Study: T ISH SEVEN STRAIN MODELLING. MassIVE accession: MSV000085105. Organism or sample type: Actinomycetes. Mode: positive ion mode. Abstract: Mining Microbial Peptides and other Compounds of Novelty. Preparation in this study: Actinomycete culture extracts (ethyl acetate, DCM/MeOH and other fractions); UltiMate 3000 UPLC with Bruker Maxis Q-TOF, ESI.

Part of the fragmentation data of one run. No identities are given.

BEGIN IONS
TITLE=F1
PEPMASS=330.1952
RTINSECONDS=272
144.080 3
157.074 8
158.077 5
183.078 4
190.953 2
196.083 7
273.122 5
274.130 100
275.133 22
276.132 4
END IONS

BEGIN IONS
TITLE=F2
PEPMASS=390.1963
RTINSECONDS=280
107.050 9
144.080 92
182.058 10
188.069 16
223.087 8
244.102 7
245.103 27
247.122 100
248.127 27
257.106 7
END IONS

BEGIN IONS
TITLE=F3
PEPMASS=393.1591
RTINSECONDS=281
103.056 25
107.048 14
131.049 17
244.099 16
245.107 100
246.109 20
247.124 22
257.108 12
347.153 13
393.159 72
END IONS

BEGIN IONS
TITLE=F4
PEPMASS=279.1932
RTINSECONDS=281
111.080 9
119.080 13
135.114 9
149.024 7
177.013 8
179.082 9
201.045 8
233.131 9
265.148 8
279.192 100
END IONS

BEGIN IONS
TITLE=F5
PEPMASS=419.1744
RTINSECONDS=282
130.071 4
131.049 5
144.080 35
145.085 5
271.122 9
272.123 8
274.134 100
275.137 32
417.206 7
419.179 19
END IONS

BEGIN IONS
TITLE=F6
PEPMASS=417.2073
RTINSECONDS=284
144.080 38
145.084 3
157.078 4
170.088 3
185.124 3
196.084 3
203.125 3
232.109 3
274.136 100
275.138 16
END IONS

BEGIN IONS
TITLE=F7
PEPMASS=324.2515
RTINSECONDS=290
96.090 10
106.035 8
143.076 8
144.045 10
181.050 10
203.072 11
205.119 9
270.278 8
271.125 14
324.253 100
END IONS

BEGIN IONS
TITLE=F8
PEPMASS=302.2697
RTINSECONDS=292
97.105 4
105.075 3
144.079 18
145.080 3
149.133 3
229.037 4
232.112 100
233.115 19
239.045 3
267.235 3
END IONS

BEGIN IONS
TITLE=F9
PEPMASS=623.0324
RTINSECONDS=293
331.955 13
393.970 24
413.977 17
415.973 14
455.989 25
475.994 25
477.988 39
540.007 100
558.017 32
623.032 88
END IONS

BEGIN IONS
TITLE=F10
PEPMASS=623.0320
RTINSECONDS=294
331.953 12
393.971 26
413.977 16
415.972 15
455.988 18
475.994 27
477.989 41
540.007 100
558.017 33
623.033 85
END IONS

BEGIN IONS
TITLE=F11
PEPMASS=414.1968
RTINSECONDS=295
136.063 10
144.045 9
144.081 100
145.081 10
180.082 8
271.123 87
272.129 25
273.134 7
336.232 19
354.264 8
END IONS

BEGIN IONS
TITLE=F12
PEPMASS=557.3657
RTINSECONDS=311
169.122 2
171.137 38
172.142 4
175.145 2
238.163 2
288.093 3
323.269 4
369.205 3
555.290 2
557.367 100
END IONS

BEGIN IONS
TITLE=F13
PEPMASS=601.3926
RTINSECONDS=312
109.104 3
144.079 3
169.121 3
171.137 13
182.119 3
185.102 3
287.143 4
323.258 8
599.383 7
601.391 100
END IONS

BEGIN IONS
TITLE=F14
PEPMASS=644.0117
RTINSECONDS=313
102.058 13
142.943 12
171.135 26
179.027 11
323.258 100
324.266 32
336.253 19
467.296 11
602.025 18
644.003 26
END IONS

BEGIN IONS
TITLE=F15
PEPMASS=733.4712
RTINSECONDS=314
136.073 1
142.943 1
152.087 1
171.138 3
212.080 1
279.228 1
323.261 8
324.264 3
731.472 2
733.470 100
END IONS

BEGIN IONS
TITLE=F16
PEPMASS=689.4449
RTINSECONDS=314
171.137 5
176.100 1
211.088 1
323.258 10
324.257 1
325.259 1
385.175 1
622.035 1
687.418 1
689.442 100
END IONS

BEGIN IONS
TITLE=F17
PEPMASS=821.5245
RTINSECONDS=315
100.949 2
112.047 4
183.135 2
220.944 2
256.064 2
305.243 3
323.256 14
369.239 2
422.097 3
821.521 100
END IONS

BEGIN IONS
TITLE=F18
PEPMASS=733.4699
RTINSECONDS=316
112.061 1
114.081 1
164.921 1
323.257 16
324.268 2
352.294 2
361.162 2
435.160 1
731.456 4
733.474 100
END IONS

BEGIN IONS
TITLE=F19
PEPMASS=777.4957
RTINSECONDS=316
136.081 2
146.114 1
171.131 2
203.054 1
323.259 18
324.265 3
325.273 2
536.220 2
775.474 5
777.496 100
END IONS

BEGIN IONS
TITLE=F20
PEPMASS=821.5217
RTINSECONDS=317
216.053 2
237.161 2
309.202 3
323.261 13
324.264 5
355.140 3
553.039 2
572.269 2
819.486 4
821.528 100
END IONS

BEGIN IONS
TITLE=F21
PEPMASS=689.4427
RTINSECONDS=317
144.083 12
252.905 7
313.094 7
323.250 12
324.263 12
338.881 8
521.218 8
540.000 8
687.425 39
689.447 100
END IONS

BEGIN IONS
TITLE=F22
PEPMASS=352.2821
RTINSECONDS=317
106.072 6
145.103 6
147.118 6
157.004 6
230.150 8
243.937 7
275.079 6
299.155 7
318.131 6
352.282 100
END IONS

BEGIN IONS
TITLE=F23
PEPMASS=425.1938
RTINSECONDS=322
107.087 8
129.071 10
130.064 15
142.938 100
147.115 8
152.045 13
173.094 9
189.091 9
194.049 9
229.060 13
END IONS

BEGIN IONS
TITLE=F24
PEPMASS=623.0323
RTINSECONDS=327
331.954 11
393.971 23
413.976 13
415.970 13
455.987 20
475.993 21
477.990 37
540.006 100
558.016 32
623.031 81
END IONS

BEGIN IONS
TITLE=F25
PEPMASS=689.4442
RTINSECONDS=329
144.075 3
164.920 4
179.148 3
232.113 3
321.236 6
402.078 3
569.395 4
602.018 4
687.429 100
689.446 46
END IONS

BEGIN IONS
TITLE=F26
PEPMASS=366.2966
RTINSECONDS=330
115.029 6
125.982 6
187.079 6
202.122 5
206.067 5
233.073 5
235.039 6
307.138 5
339.893 6
366.299 100
END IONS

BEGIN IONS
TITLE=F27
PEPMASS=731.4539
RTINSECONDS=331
161.130 15
185.152 38
254.965 13
303.019 25
323.254 97
325.261 15
327.084 17
349.177 15
389.112 14
731.457 100
END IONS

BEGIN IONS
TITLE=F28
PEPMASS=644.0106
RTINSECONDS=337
137.130 8
151.145 7
207.210 15
225.223 19
243.230 10
244.239 7
299.257 100
300.261 38
317.274 10
644.012 13
END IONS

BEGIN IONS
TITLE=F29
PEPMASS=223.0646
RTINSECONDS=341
116.048 35
120.079 35
128.060 42
131.070 35
153.066 38
178.077 33
180.117 33
207.028 62
209.006 100
213.003 44
END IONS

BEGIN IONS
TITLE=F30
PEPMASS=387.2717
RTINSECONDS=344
123.120 6
144.043 6
189.103 13
195.088 5
262.149 9
267.163 7
335.943 6
349.343 6
385.311 5
387.271 100
END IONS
